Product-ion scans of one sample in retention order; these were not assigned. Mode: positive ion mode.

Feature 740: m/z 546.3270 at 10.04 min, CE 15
m/z|RelativeIntensity
139.915|375
167.085|723
191.103|450
200.865|775
201.863|850
206.893|700
216.840|500
276.794|400
333.961|425
342.838|500
344.811|600
348.866|425
354.771|575
362.063|1000
446.440|550
463.701|450
478.194|375
481.812|775
491.014|575
517.993|625
525.710|700

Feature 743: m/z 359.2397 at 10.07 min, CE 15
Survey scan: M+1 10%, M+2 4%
m/z|RelativeIntensity
104.846|49
112.058|65
120.945|47
140.957|74
159.095|49
161.134|35
185.057|51
185.891|35
203.120|53
206.991|37
224.889|58
226.078|47
232.990|44
265.874|35
275.144|42
288.134|119
291.170|42
294.246|49
299.055|44
302.177|53
305.852|72
306.110|53
321.183|79
326.399|60
335.798|65
343.147|56
352.775|49
359.241|1000

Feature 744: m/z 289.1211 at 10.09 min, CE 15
m/z|RelativeIntensity
110.930|406
115.030|648
127.056|729
132.988|757
165.072|406
165.103|648
169.080|406
176.118|459
189.136|784
192.080|514
201.119|487
205.085|432
205.146|514
231.150|1000
249.049|865
250.035|432
250.048|703
251.043|514
267.057|432
289.123|253

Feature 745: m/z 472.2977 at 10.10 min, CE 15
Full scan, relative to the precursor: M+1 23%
m/z|RelativeIntensity
119.083|435
172.075|348
200.864|891
201.860|1000
269.988|565
304.022|978
316.181|587
321.985|435
327.213|457
362.061|326
420.040|326
447.766|522
457.245|522

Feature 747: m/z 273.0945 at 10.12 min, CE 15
m/z|RelativeIntensity
104.897|582
115.856|388
117.158|403
118.057|686
120.081|489
127.989|478
132.068|430
150.065|478
154.060|358
157.094|388
162.103|507
174.092|403
175.210|463
180.081|732
184.079|343
185.117|343
209.141|343
216.146|537
221.828|358
239.788|343
242.044|433
252.855|358
257.860|358
259.259|507
260.101|343
263.166|358
263.916|418
266.174|1000

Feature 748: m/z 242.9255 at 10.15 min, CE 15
m/z|RelativeIntensity
104.062|594
107.058|360
121.077|622
121.104|360
124.089|1000
133.090|527
134.098|695
148.089|455
152.196|839
161.105|384
185.988|431
186.121|815
189.065|360
201.047|743
227.134|791
228.121|503

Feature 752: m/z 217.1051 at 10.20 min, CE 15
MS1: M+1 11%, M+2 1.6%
m/z|RelativeIntensity
105.930|443
119.063|361
128.846|459
136.023|394
147.170|508
149.865|656
153.009|377
153.868|361
156.957|1000
159.093|705
160.964|361
168.812|344
171.963|344
172.030|639
174.039|361
176.105|394
177.863|459
182.225|475
186.925|541
190.974|492
193.113|475
194.806|443
195.224|328
202.146|443
204.813|459
207.818|410
212.919|344
213.139|459

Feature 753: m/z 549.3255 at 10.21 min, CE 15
m/z|RelativeIntensity
120.034|301
133.087|384
151.954|464
160.884|315
216.921|247
218.831|260
234.976|327
293.152|301
297.006|329
298.347|1000
358.950|425
367.799|315
374.067|548
387.424|329
391.703|274
426.849|425
448.732|425
449.031|288
456.221|411
478.270|329
481.261|288
483.756|397
491.817|260
504.855|274
520.934|260
528.967|301
529.666|959
530.007|548

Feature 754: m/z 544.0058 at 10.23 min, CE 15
m/z|RelativeIntensity
199.856|351
202.891|351
216.758|579
216.839|667
225.036|333
226.018|294
258.900|474
274.796|333
355.357|579
366.797|263
386.357|351
397.328|526
402.191|281
408.685|281
428.899|316
443.165|281
463.047|281
466.539|526
467.680|333
475.259|614
499.167|1000
503.372|491
509.067|404
530.441|386

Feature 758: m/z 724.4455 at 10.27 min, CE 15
m/z|RelativeIntensity
215.125|36
215.766|38
226.992|50
228.112|47
233.811|44
248.264|56
248.870|44
286.100|38
296.822|43
311.286|38
316.763|61
339.708|42
362.279|57
373.412|44
412.139|39
478.824|51
535.354|42
545.307|42
545.566|55
588.103|57
619.856|51
663.648|94
685.435|43
689.892|51
694.439|53
694.945|38
710.120|47
724.450|1000

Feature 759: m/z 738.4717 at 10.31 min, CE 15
m/z|RelativeIntensity
112.899|576
122.924|227
158.962|303
230.963|530
232.815|394
278.283|439
316.971|288
364.703|303
382.067|348
384.763|303
384.846|742
406.741|212
429.695|303
440.081|318
474.681|333
495.330|439
524.690|758
555.009|212
601.472|591
672.441|1000
678.461|379
688.629|333
690.287|288
736.491|288

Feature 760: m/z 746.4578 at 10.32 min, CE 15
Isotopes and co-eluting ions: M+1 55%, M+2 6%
m/z|RelativeIntensity
144.926|200
182.054|314
207.002|243
216.837|271
225.254|200
226.948|428
258.819|386
282.905|286
285.957|229
294.885|371
300.821|514
302.937|628
325.784|257
426.748|200
429.126|257
434.293|229
458.064|414
458.361|243
481.426|414
512.683|229
537.114|229
572.654|428
601.756|271
633.735|271
636.384|1000
650.925|286
669.353|257
723.743|329

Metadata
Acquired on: Waters SYNAPT G2-S
